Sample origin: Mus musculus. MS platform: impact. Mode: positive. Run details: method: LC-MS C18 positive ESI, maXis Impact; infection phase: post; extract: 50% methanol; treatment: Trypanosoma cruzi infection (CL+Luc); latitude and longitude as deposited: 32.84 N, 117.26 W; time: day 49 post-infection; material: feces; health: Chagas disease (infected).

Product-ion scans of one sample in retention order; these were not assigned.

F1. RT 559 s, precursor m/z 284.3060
70.0696;682
83.0906;577
84.0869;999
98.1008;325
266.2897;841

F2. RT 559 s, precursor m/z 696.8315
87.0502;240
89.0647;371
99.0850;352
115.0815;339
117.0957;999
133.0891;524
144.0816;225
157.1265;383
175.1365;715
177.1160;429
233.1789;363
389.2472;278
405.2502;201
447.2934;215
449.2728;213
505.3328;227
521.3235;223
621.4119;277

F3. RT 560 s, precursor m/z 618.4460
87.0491;323
99.0860;321
115.0804;303
117.0954;999
133.0894;387
157.1260;341
175.1368;645
233.1797;281
305.1625;335
363.2034;305
389.2539;823
447.2945;721
505.3339;428
537.3220;304
563.3796;483
595.3651;465
615.0711;726
615.4038;655

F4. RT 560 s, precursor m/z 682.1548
87.0489;217
89.0650;446
99.0853;550
115.0794;427
117.0958;999
133.0896;616
157.1270;450
175.1357;537
177.1152;446
233.1779;307
391.2318;292
405.2449;220
419.2643;243
447.2894;266
463.2895;234
521.3322;256
623.3968;291
679.4479;393

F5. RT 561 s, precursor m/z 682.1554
87.0488;273
89.0645;353
99.0856;402
108.0906;255
115.0799;375
117.0955;999
133.0906;680
157.1263;521
175.1377;606
177.1161;440
233.1791;390
349.1845;193
447.2949;300
463.2881;236
505.3305;268
621.4175;229
651.4333;205
679.4470;343

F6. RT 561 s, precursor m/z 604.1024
99.0852;342
115.0795;463
117.0962;980
133.0898;425
157.1277;396
175.1371;622
233.1757;375
313.2038;307
331.2098;322
377.2180;385
389.2539;874
390.2545;352
403.2462;411
447.2935;999
448.2986;385
493.3003;338
505.3360;568
563.3774;480

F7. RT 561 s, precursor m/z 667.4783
87.0488;449
89.0648;273
99.0838;211
115.0791;291
117.0959;999
133.0908;399
144.0817;179
157.1266;349
175.1369;524
233.1780;327
389.2550;168
449.2696;203
463.2890;175
505.3345;236
535.3488;201
623.3950;264
639.3851;185
664.1010;276

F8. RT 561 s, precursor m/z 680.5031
87.0497;373
89.0641;306
99.0851;417
115.0802;362
117.0953;999
133.0906;559
157.1264;318
175.1369;817
177.1167;315
233.1782;232
389.2500;302
447.2931;358
505.3362;256
563.3804;237
621.4175;232
677.4128;287
678.4505;305
678.7850;372

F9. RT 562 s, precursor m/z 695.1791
87.0498;204
89.0644;190
99.0854;329
115.0797;199
117.0954;810
133.0901;468
157.1268;260
175.1369;710
233.1774;245
313.2042;192
389.2523;312
447.2928;311
505.3357;396
563.3769;350
621.4191;299
692.7844;978
693.1193;999
693.4517;502

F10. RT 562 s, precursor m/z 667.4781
87.0493;424
89.0645;409
99.0855;484
115.0794;362
117.0963;999
133.0895;480
157.1275;486
175.1371;747
177.1178;215
233.1784;276
389.2553;280
419.2608;306
435.2602;216
447.2933;211
505.3328;307
579.3753;231
621.4183;329
623.3999;236

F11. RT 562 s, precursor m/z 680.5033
87.0495;365
99.0854;364
115.0803;331
117.0952;999
133.0907;496
157.1268;411
175.1367;828
233.1774;326
389.2523;523
447.2922;479
491.3108;289
505.3318;437
563.3766;486
621.4215;400
669.4064;308
678.1081;525
678.4420;630
678.7773;671

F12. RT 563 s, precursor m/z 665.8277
87.0483;304
89.0647;281
99.0851;384
108.0905;315
115.0792;357
117.0957;999
133.0907;707
157.1262;406
175.1360;823
177.1170;381
233.1787;303
447.2951;438
505.3305;339
563.3760;262
621.4078;305
663.4323;372
663.7679;419
664.1032;395

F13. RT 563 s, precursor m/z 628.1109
99.0851;244
103.0441;321
115.0810;296
117.0961;999
157.1261;456
175.1366;477
186.1274;248
233.1757;224
313.2000;211
371.2446;233
389.2548;493
439.2652;253
447.2938;475
468.2868;200
505.3350;501
563.3766;314
621.4142;215
623.3666;209

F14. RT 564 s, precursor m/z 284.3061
69.0757;343
70.0719;344
83.0908;269
84.0857;634
97.1069;344
98.1022;305
266.2881;999
267.2887;196

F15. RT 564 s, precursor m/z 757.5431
99.0855;357
115.0808;377
117.0957;999
133.0905;299
157.1091;320
157.1269;402
175.1365;777
186.1285;378
233.1793;428
313.2017;259
389.2535;620
447.2936;798
505.3356;829
506.3394;222
563.3785;701
621.4195;556
679.4614;491
737.5046;390

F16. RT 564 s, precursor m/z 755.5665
99.0857;259
115.0804;397
117.0957;999
133.0905;221
157.1094;284
157.1259;423
175.1367;861
186.1281;245
233.1794;563
291.2192;228
389.2525;543
447.2932;671
505.3371;474
563.3771;524
621.4224;344
622.4202;208
679.4620;463
737.4999;296

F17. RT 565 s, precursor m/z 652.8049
87.0497;330
99.0851;490
115.0792;352
117.0958;999
133.0905;551
157.1254;330
175.1360;882
233.1794;355
331.2125;280
389.2513;394
407.2281;271
447.2954;548
477.3019;262
505.3309;569
563.3707;295
622.4263;300
639.3923;317
649.4288;353

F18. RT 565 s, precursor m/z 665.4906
87.0485;397
99.0852;246
115.0797;286
117.0958;956
133.0913;372
157.1260;332
175.1366;708
177.1178;292
233.1786;454
371.2329;255
389.2531;437
393.2137;328
447.2943;580
505.3322;450
563.3798;517
621.4171;314
663.4349;999
663.7653;683

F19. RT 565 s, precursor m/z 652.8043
87.0497;213
89.0648;308
99.0851;302
115.0805;442
117.0959;999
133.0901;498
157.1257;240
175.1370;629
177.1162;388
233.1782;354
349.1865;316
389.2525;539
447.2911;584
505.3322;410
563.3758;387
621.4218;418
649.4274;311
649.7635;261

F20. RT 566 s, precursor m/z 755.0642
99.0855;292
108.0904;309
115.0801;451
117.0956;999
157.1091;382
157.1266;459
175.1368;890
177.1185;209
186.1273;560
233.1772;579
389.2543;577
447.2945;740
448.2996;210
505.3354;601
563.3782;593
621.4181;475
679.4608;426
737.5037;417

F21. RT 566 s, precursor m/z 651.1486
87.0494;344
99.0857;432
115.0789;477
117.0956;999
133.0905;567
175.1364;938
233.1769;320
389.2539;670
447.2899;759
505.3357;681
563.3743;599
621.4185;479
648.4410;460
648.6919;712
648.7587;432
648.9358;324
649.0921;663
649.4303;519

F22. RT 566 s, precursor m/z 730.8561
87.0484;285
89.0655;205
99.0854;258
108.0913;268
115.0792;360
117.0956;999
133.0903;613
157.1272;394
175.1371;740
177.1160;377
233.1780;382
282.2841;360
389.2531;211
447.2836;211
554.5193;506
572.5327;211
727.4808;320
727.8098;281

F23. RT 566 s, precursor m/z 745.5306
87.0491;321
99.0865;424
117.0959;999
133.0909;254
157.1265;424
175.1364;849
177.1151;260
186.1285;248
233.1795;454
389.2524;267
438.2930;280
447.2982;472
467.3130;288
505.3344;391
563.3806;296
621.4207;408
679.4591;370
737.5058;357

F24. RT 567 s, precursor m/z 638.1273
87.0501;390
89.0660;426
99.0855;345
115.0791;375
117.0962;999
133.0908;482
157.1271;387
175.1375;782
233.1771;332
389.2550;556
421.2433;330
447.2932;590
505.3363;590
563.3798;547
621.4181;337
635.4107;541
635.6570;537
636.1602;353

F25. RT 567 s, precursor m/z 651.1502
117.0954;678
133.0894;334
157.1269;323
175.1374;496
177.1170;263
233.1775;284
389.2510;543
447.2917;631
505.3322;425
563.3730;430
621.4179;303
639.3917;288
648.4375;406
648.6888;402
648.7601;762
648.9417;230
649.0927;999
649.4263;570

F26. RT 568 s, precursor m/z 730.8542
87.0488;370
99.0860;481
108.0907;237
115.0795;428
117.0956;999
133.0912;502
157.1271;410
166.0941;211
175.1373;863
177.1150;285
233.1770;673
447.2920;201
477.3050;195
505.3349;193
554.5157;295
727.1373;242
727.4733;475
728.4867;190

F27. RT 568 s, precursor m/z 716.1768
87.0484;232
89.0659;354
99.0849;385
115.0800;412
117.0952;999
133.0906;657
157.1263;376
175.1375;697
177.1161;326
233.1795;460
391.2317;211
419.2650;242
463.2915;239
477.3029;229
623.4016;267
653.4117;232
695.4547;219
713.1384;217

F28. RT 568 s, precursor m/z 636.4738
87.0499;234
115.0805;363
117.0958;999
133.0901;450
157.1249;277
175.1373;655
177.1158;233
233.1782;340
313.2005;284
389.2526;477
447.2953;719
505.3373;526
537.3241;240
563.3796;364
621.4216;426
634.0805;301
634.4209;349
634.7535;259

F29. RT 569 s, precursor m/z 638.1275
99.0851;358
115.0798;525
117.0957;999
133.0904;385
175.1373;748
177.1158;305
186.1273;393
233.1777;392
313.2014;345
363.2042;300
389.2529;668
447.2941;883
505.3379;616
563.3806;562
595.3691;364
621.4183;590
635.0865;345
635.4113;338

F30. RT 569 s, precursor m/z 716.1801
87.0498;267
89.0645;241
99.0859;378
115.0799;428
117.0964;999
133.0910;601
157.1275;310
166.0948;190
175.1372;849
177.1164;440
233.1784;367
447.2902;202
505.3225;229
521.3250;202
651.4315;181
697.4334;182
709.4725;193
713.1348;209

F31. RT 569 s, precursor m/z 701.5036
89.0658;229
99.0858;326
115.0801;325
117.0955;820
133.0909;600
157.1268;397
175.1373;725
177.1159;292
233.1780;375
377.2146;187
389.2510;221
405.2520;210
432.2773;187
667.4247;217
695.4583;193
698.4535;999
698.9548;709
699.4578;325

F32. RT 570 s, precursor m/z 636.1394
87.0493;276
99.0851;286
115.0806;305
117.0962;752
133.0907;336
157.1270;365
175.1376;729
177.1168;296
233.1789;284
363.2018;314
389.2545;819
447.2968;882
479.2862;271
505.3352;579
563.3803;584
621.4193;492
634.0814;999
634.4177;971

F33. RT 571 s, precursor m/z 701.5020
87.0504;299
89.0638;234
99.0852;406
115.0800;360
117.0960;999
133.0908;428
157.1275;278
175.1366;790
177.1160;282
233.1789;361
389.2510;223
447.2941;283
449.2741;203
463.2882;203
695.4559;221
698.4540;999
698.9559;753
699.4557;469

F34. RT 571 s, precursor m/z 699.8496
87.0490;336
89.0646;350
99.0855;340
115.0803;385
117.0955;999
133.0898;597
157.1269;440
175.1372;814
177.1165;312
233.1771;279
349.1875;209
389.2517;200
491.3106;187
593.3858;188
696.4674;231
697.4529;237
697.7891;330
698.1281;276

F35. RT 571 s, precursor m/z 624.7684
89.0650;153
117.0958;360
157.1261;165
175.1372;227
313.2038;145
319.1761;137
331.2125;194
389.2547;272
432.2745;154
447.2963;443
493.2997;160
505.3374;284
551.3423;138
563.3778;267
609.3792;165
621.4175;174
622.0297;999
623.0332;202

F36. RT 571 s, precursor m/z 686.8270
87.0499;403
89.0652;301
99.0844;288
115.0800;372
117.0957;999
133.0901;514
157.1270;325
175.1377;808
233.1782;427
405.2474;249
419.2610;252
463.2920;253
505.3364;309
563.3801;254
683.4446;483
683.7875;268
684.4580;251
684.9683;346

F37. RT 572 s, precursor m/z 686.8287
87.0495;328
89.0643;427
99.0850;491
115.0795;304
117.0953;999
133.0901;563
157.1263;436
175.1366;794
177.1164;369
233.1777;477
419.2608;280
447.2937;273
477.3039;263
505.3375;306
535.3439;236
683.4404;541
683.7903;468
685.2123;241

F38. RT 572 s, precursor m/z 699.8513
87.0493;341
89.0644;267
99.0853;361
115.0803;397
117.0951;999
133.0902;538
157.1249;446
175.1371;608
233.1783;300
355.0707;418
389.2516;310
447.2954;430
505.3363;349
563.3781;277
621.4200;302
697.4540;768
697.7907;704
698.1268;859

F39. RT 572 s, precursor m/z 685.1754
89.0638;297
99.0850;504
115.0804;446
117.0958;688
133.0905;640
157.1263;409
175.1367;999
177.1165;359
233.1770;355
389.2520;296
477.3010;320
505.3328;295
507.3167;280
637.4147;268
682.7779;265
683.1161;269
683.1971;308
683.4488;729

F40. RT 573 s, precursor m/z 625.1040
99.0857;124
117.0955;361
157.1066;137
157.1279;165
175.1359;214
233.1812;122
313.2028;131
377.2177;148
389.2530;285
435.2581;155
447.2954;282
461.2899;125
505.3352;217
563.3732;252
609.3848;169
621.4178;177
622.0297;999
623.0312;181

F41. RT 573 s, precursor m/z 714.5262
99.0849;184
115.0799;114
117.0958;345
133.0902;202
157.1272;135
175.1365;262
177.1158;108
233.1786;158
389.2532;173
447.2914;192
505.3367;112
563.3804;200
621.4188;130
655.3901;119
679.4609;96
712.1330;937
712.4647;999
712.8006;657

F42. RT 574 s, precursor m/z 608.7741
87.0499;322
115.0795;294
117.0957;852
157.1274;479
175.1381;770
177.1167;309
233.1771;312
331.2116;315
389.2528;795
391.2330;435
410.2605;308
447.2937;999
449.2753;316
468.3049;323
497.3170;317
505.3379;726
563.3781;380
565.3558;316

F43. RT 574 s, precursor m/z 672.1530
87.0498;265
89.0652;326
99.0853;436
115.0798;421
117.0949;999
133.0903;690
157.1267;481
175.1376;735
177.1159;385
233.1765;306
389.2499;270
405.2504;241
419.2630;378
449.2755;279
493.2983;234
505.3273;357
669.1076;437
669.4389;488

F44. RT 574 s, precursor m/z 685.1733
87.0497;338
89.0647;265
99.0852;470
115.0799;455
117.0953;999
133.0904;368
157.1267;441
175.1353;702
233.1772;322
389.2498;352
447.2930;459
505.3356;447
563.3711;352
621.4206;407
679.4636;268
682.7814;768
683.1123;667
683.4495;899

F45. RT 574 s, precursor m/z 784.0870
99.0862;182
115.0798;176
117.0961;510
157.1255;230
175.1366;505
186.1271;235
233.1779;298
389.2546;355
447.2946;473
505.3338;421
563.3762;395
621.4175;321
679.4610;279
737.5040;246
780.8474;876
781.1826;999
781.5183;716
781.8521;390

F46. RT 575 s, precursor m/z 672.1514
87.0489;364
89.0638;280
99.0852;502
115.0790;301
117.0949;999
133.0904;482
157.1279;427
175.1370;693
177.1176;289
233.1778;323
389.2534;440
447.2912;353
505.3332;383
563.3751;266
621.4191;396
668.7702;268
669.1054;256
669.4357;419

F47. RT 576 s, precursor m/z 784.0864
99.0849;217
117.0956;732
157.1091;207
157.1257;252
175.1369;592
186.1286;287
233.1786;449
389.2521;427
447.2941;623
505.3373;605
563.3788;416
621.4212;418
679.4584;421
737.5015;271
780.8500;632
781.1843;999
781.5165;679
781.8486;327

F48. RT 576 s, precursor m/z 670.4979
89.0652;268
99.0853;339
115.0798;392
117.0952;999
133.0899;518
157.1259;462
175.1365;834
177.1163;343
233.1779;392
349.1853;275
389.2513;431
447.2913;849
505.3338;526
563.3724;547
621.4159;379
668.1043;706
668.4383;868
668.7720;710

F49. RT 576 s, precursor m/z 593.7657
115.0808;323
117.0955;708
142.9438;609
175.1362;621
313.2007;319
331.2139;387
371.2458;340
389.2528;484
405.2447;419
417.2692;310
446.2873;371
447.2922;999
448.2977;311
505.3372;824
521.3328;332
563.3758;536
579.3691;425
591.8871;331

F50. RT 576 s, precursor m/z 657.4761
89.0658;337
99.0852;436
115.0804;548
117.0954;999
133.0899;711
157.1273;334
175.1363;837
177.1155;352
233.1788;402
389.2514;339
447.2921;432
463.2925;292
477.3059;280
579.3723;293
621.4150;396
651.4357;312
654.0994;318
654.4341;332

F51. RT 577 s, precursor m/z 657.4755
89.0648;209
99.0858;385
115.0803;281
117.0954;999
133.0903;449
157.1266;393
175.1371;627
177.1165;247
233.1771;272
313.2015;235
389.2542;343
433.2795;251
447.2941;400
505.3343;366
563.3790;270
621.4181;299
654.1011;215
654.4290;338

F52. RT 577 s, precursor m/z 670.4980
99.0861;206
115.0802;275
117.0960;573
133.0909;201
157.1254;202
175.1370;407
233.1791;252
313.2030;182
349.1865;201
389.2486;405
447.2910;377
505.3304;337
563.3729;347
621.4177;238
639.3909;192
668.1051;722
668.4399;999
668.7763;510

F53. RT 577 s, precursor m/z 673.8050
99.0852;380
117.0951;994
133.0912;339
157.1092;245
157.1270;415
175.1378;722
233.1777;289
313.2000;246
331.2097;344
349.1872;446
389.2509;721
418.2582;305
447.2910;999
505.3326;758
534.3386;262
563.3694;496
621.4209;524
639.3972;310

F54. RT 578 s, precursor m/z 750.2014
87.0494;272
89.0657;168
99.0849;406
108.0909;272
115.0816;283
117.0958;999
133.0898;441
144.0822;176
157.1276;389
175.1373;553
233.1776;284
389.2512;170
447.2892;198
505.3337;162
697.4482;166
746.4908;251
746.8204;383
747.1562;227

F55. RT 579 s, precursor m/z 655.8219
87.0486;222
115.0808;298
117.0959;999
133.0903;309
157.1263;273
175.1373;622
177.1171;223
233.1785;285
389.2539;452
421.2424;258
447.2961;555
505.3353;497
563.3733;382
595.3679;228
621.4178;304
653.4197;672
653.7677;431
654.1027;339

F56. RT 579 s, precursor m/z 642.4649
87.0496;390
115.0804;465
117.0959;980
133.0909;522
157.1264;778
175.1374;615
233.1786;413
377.2164;315
389.2520;387
447.2942;354
505.3374;517
563.3768;456
621.4227;461
638.9127;340
639.1689;821
639.4186;999
639.6699;535
640.4164;367

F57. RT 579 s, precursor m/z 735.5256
87.0497;244
89.0650;279
99.0856;480
115.0801;357
117.0955;999
133.0894;582
144.0817;188
157.1256;383
175.1367;733
177.1164;230
233.1787;427
447.2904;194
637.4150;192
639.3932;181
725.4658;241
731.8151;211
732.1456;190
732.4808;250

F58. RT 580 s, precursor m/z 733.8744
87.0496;337
89.0652;308
99.0859;402
115.0803;504
117.0964;999
133.0907;639
157.1268;375
175.1373;759
177.1146;313
233.1786;416
447.2951;215
463.2916;248
491.3175;199
505.3322;238
651.4232;247
731.4790;501
731.8129;613
732.1469;533

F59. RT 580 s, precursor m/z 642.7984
99.0852;416
115.0795;429
117.0959;999
133.0901;427
157.1263;478
175.1371;602
177.1169;310
389.2517;577
447.2941;672
461.2942;355
493.3025;306
505.3341;454
551.3405;278
563.3778;370
609.3829;356
621.4227;508
639.4191;477
640.4152;283

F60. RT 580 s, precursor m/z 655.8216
117.0961;516
157.1248;186
175.1372;322
186.1284;175
233.1784;222
331.2118;173
371.2415;164
389.2539;386
396.2437;164
425.2676;200
447.2947;370
505.3366;416
563.3763;303
595.3674;188
621.4203;261
653.4266;893
653.7651;999
654.0967;490
